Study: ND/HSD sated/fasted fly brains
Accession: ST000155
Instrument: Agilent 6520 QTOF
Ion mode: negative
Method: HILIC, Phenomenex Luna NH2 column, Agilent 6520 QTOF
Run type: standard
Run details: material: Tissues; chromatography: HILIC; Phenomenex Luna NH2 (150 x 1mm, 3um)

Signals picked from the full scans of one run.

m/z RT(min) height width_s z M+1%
165.019 19.95 3.8e5 25 1 9
77.041 19.95 2.4e4 25 1 8
234.916 19.96 1.5e3 7 - -
369.001 20.03 1.5e3 13 - -
386.034 20.18 1.7e3 10 - -
234.917 20.28 2.1e3 16 - -
192.906 20.46 1.7e3 32 - -
194.907 20.48 9.6e3 13 1 17
116.929 20.48 2.8e3 11 - -
416.961 20.48 1.6e3 35 - -
272.883 20.50 4.4e3 15 - -
350.859 20.50 1.9e3 15 - -
494.939 20.53 2.0e3 30 - -
270.883 20.56 1.5e3 46 - -
234.920 20.61 2.7e3 19 - -
384.032 20.70 3.9e3 11 1 21
234.918 20.70 3.1e3 17 - -
362.050 20.71 1.6e5 10 1 13
440.028 20.71 1.9e4 10 1 20
518.004 20.71 8.1e3 9 1 28
400.006 20.71 6.2e3 12 1 18
595.981 20.71 5.0e3 10 1 31
725.108 20.71 3.2e3 8 1 34
673.958 20.71 3.1e3 10 1 32
519.002 20.71 2.0e3 8 1 46
291.083 20.73 3.1e3 8 - -
422.016 20.73 2.4e3 10 - -
194.936 20.85 1.6e3 12 - -
258.921 20.95 3.2e3 100 - -
167.024 20.95 1.5e3 50 - -
288.909 21.13 2.8e3 42 - -
490.801 21.13 1.7e3 51 1 32
116.963 21.13 1.5e3 6 - -
288.911 21.15 2.5e3 23 - -
494.939 21.16 1.6e3 35 1 32
364.889 21.18 2.2e3 34 1 25
214.914 21.20 1.5e3 65 - -
286.912 21.30 5.7e3 37 - -
208.934 21.35 3.9e3 50 - -
395.869 21.36 1.5e3 53 - -
